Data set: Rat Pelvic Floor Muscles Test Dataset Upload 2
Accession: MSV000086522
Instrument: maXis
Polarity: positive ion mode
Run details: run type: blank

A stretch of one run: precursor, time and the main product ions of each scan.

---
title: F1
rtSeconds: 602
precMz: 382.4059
peaks:
  - [60.047, 8]
  - [85.103, 8]
  - [99.043, 7]
  - [100.075, 7]
  - [121.062, 47]
  - [123.041, 37]
  - [123.080, 13]
  - [125.019, 7]
  - [137.057, 14]
  - [139.110, 9]
  - [141.088, 7]
  - [145.104, 7]
  - [149.055, 7]
  - [163.074, 16]
  - [165.052, 9]
  - [165.090, 7]
  - [169.047, 8]
  - [179.067, 20]
  - [179.104, 33]
  - [181.084, 18]
  - [183.064, 16]
  - [193.086, 27]
  - [195.098, 8]
  - [209.076, 14]
  - [221.112, 7]
  - [223.094, 11]
  - [235.132, 7]
  - [237.104, 11]
  - [251.125, 14]
  - [255.119, 39]
  - [267.122, 10]
  - [295.151, 9]
  - [323.143, 12]
  - [338.338, 12]
  - [380.393, 7]
  - [382.407, 100]

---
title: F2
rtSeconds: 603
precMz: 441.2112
peaks:
  - [109.101, 10]
  - [121.062, 25]
  - [123.042, 100]
  - [123.081, 25]
  - [137.057, 33]
  - [139.073, 12]
  - [153.054, 14]
  - [165.053, 21]
  - [179.068, 11]
  - [179.105, 21]
  - [181.084, 37]
  - [183.063, 16]
  - [193.084, 31]
  - [195.089, 49]
  - [197.080, 19]
  - [207.101, 17]
  - [209.079, 21]
  - [221.116, 12]
  - [223.093, 20]
  - [235.129, 21]
  - [237.110, 46]
  - [237.147, 31]
  - [239.120, 10]
  - [251.085, 12]
  - [251.127, 17]
  - [253.105, 19]
  - [253.142, 24]
  - [255.123, 41]
  - [267.121, 12]
  - [295.153, 13]
  - [309.137, 13]
  - [309.167, 16]
  - [311.143, 16]
  - [311.184, 11]
  - [439.194, 10]
  - [439.234, 22]

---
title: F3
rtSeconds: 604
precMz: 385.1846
peaks:
  - [60.048, 8]
  - [95.086, 11]
  - [97.102, 14]
  - [109.101, 13]
  - [113.062, 14]
  - [121.062, 39]
  - [121.099, 9]
  - [123.041, 66]
  - [123.080, 22]
  - [123.118, 10]
  - [125.021, 12]
  - [128.107, 8]
  - [137.056, 26]
  - [137.095, 16]
  - [139.074, 14]
  - [164.079, 20]
  - [165.053, 11]
  - [177.088, 8]
  - [179.068, 12]
  - [181.083, 24]
  - [183.063, 48]
  - [196.070, 9]
  - [197.080, 13]
  - [209.078, 15]
  - [211.092, 10]
  - [223.095, 18]
  - [225.073, 12]
  - [237.113, 9]
  - [253.105, 12]
  - [255.121, 100]
  - [256.124, 13]
  - [284.294, 9]
  - [338.343, 13]
  - [382.406, 25]
  - [383.410, 14]
  - [385.182, 17]

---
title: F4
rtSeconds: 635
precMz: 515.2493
peaks:
  - [74.097, 14]
  - [109.099, 11]
  - [113.061, 13]
  - [121.063, 18]
  - [123.041, 69]
  - [123.078, 19]
  - [137.056, 31]
  - [139.071, 13]
  - [169.084, 12]
  - [177.087, 20]
  - [179.069, 14]
  - [179.103, 11]
  - [181.083, 56]
  - [181.121, 11]
  - [183.062, 22]
  - [193.080, 21]
  - [194.089, 12]
  - [195.088, 100]
  - [197.079, 27]
  - [209.080, 27]
  - [211.096, 23]
  - [221.114, 13]
  - [223.090, 17]
  - [237.109, 52]
  - [239.127, 13]
  - [251.127, 23]
  - [253.104, 12]
  - [253.139, 14]
  - [255.121, 41]
  - [267.122, 31]
  - [269.137, 13]
  - [295.149, 14]
  - [309.165, 19]
  - [325.164, 31]
  - [329.157, 12]
  - [513.261, 17]

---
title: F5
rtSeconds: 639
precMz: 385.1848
peaks:
  - [81.070, 16]
  - [97.065, 11]
  - [100.075, 8]
  - [107.085, 11]
  - [121.061, 37]
  - [121.103, 11]
  - [122.065, 10]
  - [123.040, 44]
  - [123.079, 14]
  - [123.117, 17]
  - [125.018, 7]
  - [133.100, 9]
  - [135.116, 9]
  - [137.055, 25]
  - [138.065, 16]
  - [139.074, 13]
  - [163.073, 10]
  - [165.052, 15]
  - [165.088, 10]
  - [179.068, 10]
  - [179.106, 25]
  - [181.083, 36]
  - [183.062, 67]
  - [195.099, 11]
  - [203.142, 10]
  - [209.079, 13]
  - [221.115, 14]
  - [223.095, 23]
  - [225.073, 14]
  - [237.112, 15]
  - [251.125, 11]
  - [253.106, 15]
  - [255.121, 100]
  - [338.342, 13]
  - [383.289, 7]
  - [385.183, 16]

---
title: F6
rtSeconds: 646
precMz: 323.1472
peaks:
  - [60.050, 6]
  - [121.062, 15]
  - [121.099, 12]
  - [123.044, 6]
  - [123.079, 13]
  - [125.057, 7]
  - [137.095, 8]
  - [153.054, 5]
  - [163.110, 7]
  - [179.067, 12]
  - [181.081, 10]
  - [183.062, 12]
  - [191.069, 17]
  - [193.085, 8]
  - [195.095, 8]
  - [205.083, 7]
  - [209.078, 18]
  - [228.893, 6]
  - [233.897, 13]
  - [251.097, 7]
  - [251.127, 16]
  - [251.908, 8]
  - [261.110, 6]
  - [263.165, 5]
  - [267.119, 12]
  - [279.902, 5]
  - [305.170, 6]
  - [321.124, 6]
  - [321.168, 18]
  - [321.238, 6]
  - [323.147, 100]

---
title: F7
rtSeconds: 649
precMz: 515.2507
peaks:
  - [74.098, 16]
  - [97.064, 14]
  - [121.062, 18]
  - [123.041, 100]
  - [137.057, 52]
  - [138.064, 13]
  - [165.051, 25]
  - [177.088, 14]
  - [179.067, 25]
  - [179.101, 15]
  - [181.083, 55]
  - [183.064, 24]
  - [195.092, 55]
  - [197.077, 46]
  - [209.079, 42]
  - [221.115, 18]
  - [223.093, 23]
  - [235.130, 17]
  - [237.110, 56]
  - [249.114, 16]
  - [251.088, 17]
  - [251.126, 17]
  - [253.105, 30]
  - [255.120, 64]
  - [267.122, 41]
  - [269.133, 14]
  - [283.116, 21]
  - [293.167, 14]
  - [295.151, 16]
  - [297.130, 13]
  - [309.167, 12]
  - [311.146, 17]
  - [313.161, 24]
  - [325.162, 28]
  - [385.200, 13]
  - [513.267, 21]

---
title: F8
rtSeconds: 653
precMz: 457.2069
peaks:
  - [74.098, 14]
  - [109.068, 10]
  - [121.062, 26]
  - [123.041, 100]
  - [123.080, 11]
  - [137.057, 55]
  - [138.063, 16]
  - [139.071, 11]
  - [163.076, 11]
  - [179.069, 12]
  - [179.104, 11]
  - [181.083, 50]
  - [183.062, 36]
  - [193.083, 28]
  - [195.093, 37]
  - [197.076, 47]
  - [207.100, 14]
  - [209.076, 28]
  - [223.094, 24]
  - [237.111, 13]
  - [237.146, 12]
  - [239.090, 18]
  - [251.127, 14]
  - [253.104, 19]
  - [253.139, 17]
  - [255.120, 55]
  - [267.119, 14]
  - [269.139, 30]
  - [281.139, 14]
  - [295.155, 13]
  - [311.149, 15]
  - [323.151, 13]
  - [325.163, 29]
  - [329.155, 24]
  - [455.231, 16]
  - [455.335, 11]

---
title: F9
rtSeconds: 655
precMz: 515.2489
peaks:
  - [74.097, 29]
  - [121.062, 17]
  - [123.041, 100]
  - [137.057, 52]
  - [138.061, 12]
  - [155.069, 15]
  - [165.052, 17]
  - [179.067, 16]
  - [179.104, 27]
  - [181.083, 66]
  - [183.061, 22]
  - [193.084, 15]
  - [195.096, 40]
  - [196.092, 19]
  - [197.078, 40]
  - [209.079, 51]
  - [211.092, 17]
  - [223.092, 15]
  - [235.133, 17]
  - [237.111, 50]
  - [237.148, 12]
  - [239.089, 20]
  - [251.125, 17]
  - [253.102, 13]
  - [253.141, 18]
  - [255.119, 44]
  - [267.121, 23]
  - [269.137, 20]
  - [281.137, 14]
  - [295.157, 13]
  - [309.167, 12]
  - [311.149, 17]
  - [325.162, 19]
  - [329.158, 17]
  - [341.158, 12]
  - [515.250, 16]

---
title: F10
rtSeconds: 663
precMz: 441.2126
peaks:
  - [121.062, 33]
  - [123.042, 100]
  - [137.057, 44]
  - [139.075, 10]
  - [163.073, 19]
  - [165.053, 21]
  - [169.049, 11]
  - [177.087, 15]
  - [179.067, 16]
  - [179.106, 14]
  - [181.084, 35]
  - [183.064, 19]
  - [193.082, 31]
  - [195.097, 28]
  - [197.079, 30]
  - [209.079, 43]
  - [223.094, 36]
  - [235.131, 22]
  - [237.109, 46]
  - [237.147, 26]
  - [239.088, 17]
  - [249.110, 15]
  - [251.092, 12]
  - [251.125, 44]
  - [253.105, 14]
  - [253.142, 14]
  - [255.120, 49]
  - [267.121, 25]
  - [268.124, 15]
  - [283.116, 18]
  - [295.152, 14]
  - [309.171, 15]
  - [311.147, 22]
  - [313.159, 21]
  - [439.234, 26]
  - [441.212, 17]

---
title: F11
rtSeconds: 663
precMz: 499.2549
peaks:
  - [121.062, 19]
  - [123.041, 100]
  - [137.057, 41]
  - [139.073, 13]
  - [163.070, 13]
  - [165.090, 14]
  - [177.087, 23]
  - [179.068, 22]
  - [179.103, 15]
  - [181.084, 53]
  - [183.063, 16]
  - [193.085, 17]
  - [195.094, 39]
  - [197.078, 46]
  - [209.079, 27]
  - [211.096, 16]
  - [221.115, 20]
  - [223.093, 37]
  - [235.129, 20]
  - [237.111, 37]
  - [237.147, 13]
  - [251.126, 30]
  - [251.161, 14]
  - [253.111, 19]
  - [253.142, 22]
  - [255.118, 43]
  - [267.122, 29]
  - [283.118, 14]
  - [293.138, 14]
  - [295.152, 36]
  - [309.167, 19]
  - [311.148, 13]
  - [367.173, 14]
  - [369.190, 26]
  - [497.275, 22]
  - [499.259, 22]

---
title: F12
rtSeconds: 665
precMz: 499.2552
peaks:
  - [121.062, 15]
  - [123.042, 100]
  - [137.058, 34]
  - [138.064, 13]
  - [163.071, 12]
  - [165.053, 16]
  - [179.068, 29]
  - [179.104, 24]
  - [181.084, 60]
  - [183.064, 25]
  - [193.083, 31]
  - [195.097, 37]
  - [197.080, 23]
  - [207.096, 12]
  - [209.078, 22]
  - [211.092, 13]
  - [221.114, 17]
  - [223.094, 23]
  - [235.133, 13]
  - [237.111, 48]
  - [239.086, 13]
  - [239.125, 14]
  - [251.127, 25]
  - [253.106, 18]
  - [253.140, 12]
  - [255.122, 34]
  - [267.124, 16]
  - [283.115, 12]
  - [295.152, 22]
  - [309.168, 20]
  - [311.147, 16]
  - [337.164, 13]
  - [367.177, 14]
  - [369.195, 13]
  - [497.240, 12]
  - [499.258, 22]

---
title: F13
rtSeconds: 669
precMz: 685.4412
peaks:
  - [121.062, 1]
  - [123.041, 3]
  - [137.057, 2]
  - [165.052, 1]
  - [179.069, 1]
  - [181.082, 1]
  - [183.064, 1]
  - [193.085, 1]
  - [195.099, 2]
  - [197.078, 2]
  - [209.080, 1]
  - [211.091, 1]
  - [223.096, 1]
  - [237.111, 2]
  - [249.109, 1]
  - [253.104, 1]
  - [255.121, 2]
  - [267.121, 2]
  - [269.136, 1]
  - [281.136, 1]
  - [283.118, 1]
  - [295.155, 1]
  - [309.135, 1]
  - [309.170, 1]
  - [311.149, 1]
  - [323.152, 1]
  - [325.166, 1]
  - [327.148, 1]
  - [329.159, 2]
  - [341.160, 1]
  - [343.172, 1]
  - [369.191, 1]
  - [385.189, 1]
  - [683.354, 1]
  - [683.606, 1]
  - [685.442, 100]

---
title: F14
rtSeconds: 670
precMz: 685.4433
peaks:
  - [123.041, 2]
  - [137.057, 1]
  - [181.082, 1]
  - [183.062, 1]
  - [193.084, 1]
  - [195.094, 1]
  - [197.079, 1]
  - [209.078, 1]
  - [211.095, 1]
  - [223.095, 1]
  - [237.110, 1]
  - [251.088, 1]
  - [253.104, 1]
  - [255.119, 1]
  - [295.155, 1]
  - [323.148, 1]
  - [329.158, 1]
  - [341.158, 1]
  - [367.177, 1]
  - [369.193, 1]
  - [385.186, 1]
  - [403.198, 1]
  - [683.605, 2]
  - [685.443, 100]

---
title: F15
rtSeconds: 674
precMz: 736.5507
peaks:
  - [74.098, 100]
  - [123.042, 27]
  - [137.057, 25]
  - [179.067, 8]
  - [181.083, 23]
  - [193.085, 9]
  - [195.099, 22]
  - [197.077, 21]
  - [209.079, 23]
  - [211.096, 9]
  - [223.094, 17]
  - [235.131, 11]
  - [237.109, 11]
  - [239.125, 9]
  - [251.124, 7]
  - [253.104, 15]
  - [253.139, 8]
  - [255.121, 27]
  - [267.120, 9]
  - [269.136, 11]
  - [271.112, 11]
  - [283.114, 8]
  - [311.147, 13]
  - [323.145, 10]
  - [329.158, 12]
  - [339.179, 8]
  - [343.173, 8]
  - [365.160, 8]
  - [365.194, 12]
  - [379.175, 10]
  - [381.189, 10]
  - [385.188, 10]
  - [387.203, 10]
  - [403.204, 8]
  - [413.186, 8]
  - [419.190, 8]

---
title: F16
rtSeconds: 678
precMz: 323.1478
peaks:
  - [99.042, 7]
  - [123.042, 13]
  - [179.071, 6]
  - [179.116, 7]
  - [181.084, 7]
  - [183.062, 6]
  - [191.071, 10]
  - [193.084, 22]
  - [205.083, 9]
  - [209.075, 13]
  - [219.135, 5]
  - [221.116, 7]
  - [233.150, 7]
  - [235.128, 10]
  - [237.105, 8]
  - [251.125, 17]
  - [262.113, 5]
  - [263.160, 14]
  - [321.171, 10]
  - [321.206, 9]
  - [323.148, 100]

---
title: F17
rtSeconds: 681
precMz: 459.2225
peaks:
  - [74.097, 21]
  - [97.067, 12]
  - [121.063, 28]
  - [123.041, 100]
  - [125.022, 9]
  - [137.057, 51]
  - [138.063, 17]
  - [139.072, 11]
  - [165.052, 17]
  - [177.093, 10]
  - [179.068, 23]
  - [179.105, 11]
  - [181.082, 25]
  - [183.063, 42]
  - [193.081, 19]
  - [195.098, 20]
  - [196.070, 9]
  - [197.078, 49]
  - [209.080, 13]
  - [211.094, 12]
  - [213.111, 9]
  - [221.112, 11]
  - [223.094, 11]
  - [237.109, 25]
  - [239.088, 13]
  - [239.128, 12]
  - [251.126, 9]
  - [253.106, 14]
  - [253.139, 20]
  - [255.121, 84]
  - [269.135, 47]
  - [311.149, 11]
  - [329.158, 27]
  - [403.285, 9]
  - [457.242, 17]
  - [457.323, 10]

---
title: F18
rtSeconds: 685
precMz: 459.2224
peaks:
  - [74.098, 32]
  - [95.047, 8]
  - [121.061, 25]
  - [123.041, 100]
  - [125.020, 13]
  - [137.058, 62]
  - [138.066, 13]
  - [139.073, 12]
  - [163.074, 9]
  - [165.052, 11]
  - [167.067, 9]
  - [179.066, 30]
  - [179.106, 19]
  - [181.083, 38]
  - [183.062, 48]
  - [193.083, 12]
  - [195.095, 16]
  - [197.080, 38]
  - [197.114, 13]
  - [207.100, 11]
  - [209.080, 16]
  - [221.119, 9]
  - [223.091, 11]
  - [235.130, 12]
  - [237.109, 14]
  - [237.150, 12]
  - [239.088, 15]
  - [251.125, 11]
  - [253.105, 12]
  - [253.141, 13]
  - [255.120, 77]
  - [269.134, 35]
  - [295.150, 14]
  - [329.155, 35]
  - [457.241, 14]
  - [457.318, 15]

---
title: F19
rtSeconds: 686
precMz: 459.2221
peaks:
  - [74.097, 33]
  - [95.046, 13]
  - [121.061, 34]
  - [123.041, 100]
  - [125.022, 13]
  - [137.056, 63]
  - [138.063, 11]
  - [165.053, 19]
  - [177.087, 12]
  - [179.068, 20]
  - [179.104, 20]
  - [181.084, 33]
  - [183.063, 69]
  - [193.084, 22]
  - [195.095, 12]
  - [197.077, 46]
  - [207.097, 10]
  - [209.077, 12]
  - [223.093, 11]
  - [235.128, 12]
  - [237.112, 10]
  - [251.124, 14]
  - [253.105, 17]
  - [253.138, 17]
  - [255.119, 68]
  - [265.099, 10]
  - [267.120, 15]
  - [269.136, 50]
  - [295.152, 19]
  - [313.164, 13]
  - [325.163, 13]
  - [327.171, 13]
  - [329.159, 22]
  - [457.246, 13]
  - [457.328, 14]
  - [459.223, 22]

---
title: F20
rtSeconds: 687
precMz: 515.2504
peaks:
  - [121.061, 21]
  - [123.042, 100]
  - [137.058, 64]
  - [138.067, 14]
  - [139.036, 18]
  - [139.072, 15]
  - [163.071, 12]
  - [165.051, 13]
  - [177.088, 12]
  - [179.067, 17]
  - [179.107, 13]
  - [181.084, 58]
  - [183.063, 17]
  - [193.082, 14]
  - [195.099, 41]
  - [197.078, 46]
  - [207.101, 16]
  - [209.077, 59]
  - [211.094, 22]
  - [223.095, 19]
  - [237.110, 46]
  - [239.092, 22]
  - [251.125, 19]
  - [253.103, 20]
  - [253.144, 16]
  - [255.122, 52]
  - [267.119, 27]
  - [269.136, 17]
  - [279.120, 17]
  - [283.114, 22]
  - [295.150, 24]
  - [313.160, 15]
  - [323.142, 15]
  - [325.162, 22]
  - [387.200, 17]
  - [513.266, 15]

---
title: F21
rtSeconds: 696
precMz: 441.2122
peaks:
  - [74.098, 25]
  - [95.046, 9]
  - [121.062, 25]
  - [123.041, 100]
  - [137.057, 36]
  - [163.073, 11]
  - [165.053, 24]
  - [169.047, 11]
  - [177.086, 16]
  - [179.067, 22]
  - [179.108, 19]
  - [181.083, 38]
  - [183.062, 31]
  - [193.081, 22]
  - [195.099, 16]
  - [197.079, 22]
  - [207.099, 11]
  - [209.079, 45]
  - [221.114, 14]
  - [223.093, 23]
  - [237.109, 46]
  - [237.146, 26]
  - [239.092, 11]
  - [251.089, 9]
  - [251.125, 18]
  - [253.106, 15]
  - [255.121, 29]
  - [267.121, 14]
  - [279.120, 14]
  - [295.153, 19]
  - [309.136, 13]
  - [311.146, 19]
  - [313.164, 10]
  - [439.199, 10]
  - [439.233, 16]
  - [441.217, 12]

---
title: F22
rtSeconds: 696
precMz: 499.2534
peaks:
  - [74.099, 13]
  - [121.063, 25]
  - [123.041, 100]
  - [125.023, 13]
  - [137.057, 34]
  - [139.074, 13]
  - [163.072, 16]
  - [165.052, 12]
  - [177.088, 15]
  - [179.105, 26]
  - [181.084, 69]
  - [183.063, 21]
  - [193.084, 25]
  - [195.098, 32]
  - [197.076, 25]
  - [209.079, 35]
  - [221.115, 19]
  - [223.094, 21]
  - [225.072, 14]
  - [235.131, 31]
  - [237.110, 37]
  - [239.087, 13]
  - [251.126, 18]
  - [253.106, 23]
  - [253.142, 15]
  - [255.119, 41]
  - [256.123, 13]
  - [267.123, 21]
  - [279.122, 11]
  - [293.136, 12]
  - [295.153, 28]
  - [309.167, 17]
  - [367.173, 14]
  - [369.188, 20]
  - [497.270, 15]
  - [499.256, 17]

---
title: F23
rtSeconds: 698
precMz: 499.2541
peaks:
  - [121.061, 19]
  - [123.041, 100]
  - [125.019, 12]
  - [137.059, 43]
  - [163.073, 21]
  - [165.052, 12]
  - [177.091, 15]
  - [179.067, 19]
  - [179.105, 13]
  - [181.082, 61]
  - [183.060, 18]
  - [193.083, 13]
  - [195.097, 46]
  - [197.079, 31]
  - [209.077, 30]
  - [221.116, 23]
  - [223.094, 29]
  - [235.131, 22]
  - [237.110, 36]
  - [239.127, 16]
  - [251.123, 25]
  - [253.108, 23]
  - [253.141, 14]
  - [255.120, 49]
  - [267.119, 14]
  - [269.139, 11]
  - [283.120, 14]
  - [295.154, 28]
  - [307.154, 12]
  - [309.169, 20]
  - [311.148, 17]
  - [367.177, 18]
  - [369.192, 18]
  - [497.241, 15]
  - [497.271, 14]
  - [499.253, 18]

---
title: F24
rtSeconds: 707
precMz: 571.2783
peaks:
  - [74.098, 20]
  - [121.062, 16]
  - [123.041, 100]
  - [137.057, 46]
  - [163.071, 13]
  - [165.053, 17]
  - [177.087, 16]
  - [179.069, 19]
  - [179.104, 20]
  - [181.083, 58]
  - [183.064, 25]
  - [193.083, 26]
  - [195.098, 56]
  - [197.077, 54]
  - [207.098, 13]
  - [209.078, 45]
  - [209.111, 13]
  - [211.095, 20]
  - [221.114, 13]
  - [223.092, 25]
  - [237.108, 34]
  - [239.090, 19]
  - [239.123, 15]
  - [249.108, 13]
  - [251.127, 26]
  - [253.105, 26]
  - [253.141, 19]
  - [255.122, 37]
  - [267.123, 27]
  - [269.134, 17]
  - [295.152, 20]
  - [311.148, 22]
  - [313.164, 14]
  - [325.160, 18]
  - [329.160, 18]
  - [569.297, 19]

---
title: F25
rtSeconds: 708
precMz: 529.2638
peaks:
  - [121.061, 10]
  - [123.041, 100]
  - [137.057, 29]
  - [138.064, 11]
  - [149.055, 10]
  - [155.068, 14]
  - [163.070, 10]
  - [165.053, 12]
  - [179.067, 18]
  - [179.104, 18]
  - [181.084, 39]
  - [183.062, 19]
  - [193.086, 14]
  - [195.095, 16]
  - [197.078, 40]
  - [207.100, 12]
  - [209.079, 42]
  - [211.095, 18]
  - [221.114, 14]
  - [223.093, 13]
  - [237.111, 16]
  - [239.126, 10]
  - [249.112, 10]
  - [251.126, 13]
  - [255.120, 37]
  - [265.108, 10]
  - [267.121, 25]
  - [281.133, 10]
  - [295.154, 14]
  - [307.153, 11]
  - [311.150, 13]
  - [325.163, 21]
  - [327.143, 13]
  - [339.176, 14]
  - [527.287, 15]
  - [529.263, 24]

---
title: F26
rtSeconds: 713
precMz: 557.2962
peaks:
  - [121.061, 19]
  - [123.042, 100]
  - [137.057, 52]
  - [139.073, 23]
  - [163.073, 17]
  - [165.052, 14]
  - [177.089, 14]
  - [179.068, 25]
  - [179.104, 14]
  - [181.082, 70]
  - [183.062, 29]
  - [193.085, 31]
  - [195.096, 44]
  - [197.079, 46]
  - [209.079, 73]
  - [211.093, 15]
  - [221.116, 22]
  - [223.094, 22]
  - [235.129, 15]
  - [237.109, 45]
  - [238.113, 18]
  - [239.127, 17]
  - [251.126, 27]
  - [253.103, 21]
  - [253.140, 14]
  - [255.122, 48]
  - [267.120, 15]
  - [269.137, 15]
  - [283.115, 22]
  - [293.168, 15]
  - [295.149, 32]
  - [297.129, 21]
  - [311.144, 28]
  - [313.161, 18]
  - [329.154, 20]
  - [557.303, 18]

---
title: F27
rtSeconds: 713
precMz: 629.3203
peaks:
  - [121.061, 20]
  - [123.040, 100]
  - [137.057, 63]
  - [165.052, 17]
  - [179.068, 15]
  - [179.106, 19]
  - [181.082, 73]
  - [183.064, 27]
  - [193.083, 19]
  - [195.098, 42]
  - [197.079, 69]
  - [209.078, 32]
  - [211.095, 21]
  - [223.094, 21]
  - [235.134, 20]
  - [237.110, 27]
  - [239.088, 17]
  - [239.123, 18]
  - [251.123, 22]
  - [253.102, 24]
  - [253.141, 21]
  - [255.120, 35]
  - [267.118, 19]
  - [269.135, 20]
  - [271.115, 16]
  - [283.116, 14]
  - [295.151, 17]
  - [311.148, 32]
  - [313.160, 36]
  - [323.147, 22]
  - [325.161, 19]
  - [329.159, 48]
  - [341.157, 26]
  - [369.189, 22]
  - [383.165, 17]
  - [385.183, 18]

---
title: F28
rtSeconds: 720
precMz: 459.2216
peaks:
  - [74.098, 38]
  - [95.046, 17]
  - [101.072, 12]
  - [121.061, 25]
  - [123.040, 100]
  - [125.017, 9]
  - [135.080, 10]
  - [137.056, 81]
  - [138.062, 12]
  - [179.068, 21]
  - [179.103, 13]
  - [181.082, 49]
  - [183.062, 57]
  - [193.083, 36]
  - [195.097, 22]
  - [197.079, 53]
  - [197.114, 10]
  - [209.077, 15]
  - [211.090, 20]
  - [213.110, 10]
  - [221.116, 9]
  - [223.096, 17]
  - [237.109, 32]
  - [239.086, 12]
  - [251.123, 21]
  - [253.140, 12]
  - [255.120, 64]
  - [267.121, 16]
  - [269.134, 49]
  - [297.131, 14]
  - [325.165, 9]
  - [327.141, 9]
  - [329.157, 46]
  - [457.242, 12]
  - [457.286, 14]
  - [459.225, 16]

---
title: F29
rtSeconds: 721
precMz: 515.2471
peaks:
  - [74.097, 18]
  - [121.062, 21]
  - [123.041, 100]
  - [137.056, 77]
  - [138.062, 23]
  - [139.070, 15]
  - [165.050, 16]
  - [177.089, 15]
  - [179.068, 16]
  - [179.103, 22]
  - [181.082, 62]
  - [183.062, 25]
  - [193.082, 16]
  - [195.094, 29]
  - [197.077, 40]
  - [209.077, 47]
  - [235.130, 21]
  - [237.109, 44]
  - [239.088, 22]
  - [239.126, 16]
  - [251.126, 23]
  - [253.103, 24]
  - [253.143, 15]
  - [255.120, 26]
  - [267.115, 18]
  - [268.125, 14]
  - [269.131, 15]
  - [271.113, 14]
  - [283.120, 17]
  - [307.153, 13]
  - [309.166, 19]
  - [311.146, 28]
  - [325.162, 27]
  - [329.159, 16]
  - [513.266, 17]
  - [515.250, 18]

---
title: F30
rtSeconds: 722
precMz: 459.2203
peaks:
  - [74.097, 47]
  - [101.070, 12]
  - [121.062, 24]
  - [123.042, 100]
  - [124.045, 16]
  - [137.057, 58]
  - [138.063, 17]
  - [139.073, 13]
  - [164.083, 10]
  - [165.048, 27]
  - [179.068, 19]
  - [179.105, 12]
  - [181.083, 45]
  - [183.062, 55]
  - [193.081, 25]
  - [195.097, 25]
  - [197.077, 53]
  - [209.077, 19]
  - [211.091, 10]
  - [221.115, 15]
  - [223.093, 14]
  - [237.107, 10]
  - [239.088, 11]
  - [251.125, 26]
  - [253.105, 21]
  - [253.138, 23]
  - [255.121, 81]
  - [267.118, 13]
  - [269.136, 48]
  - [271.121, 9]
  - [283.120, 10]
  - [311.145, 9]
  - [325.163, 13]
  - [329.158, 29]
  - [457.243, 22]
  - [457.322, 11]
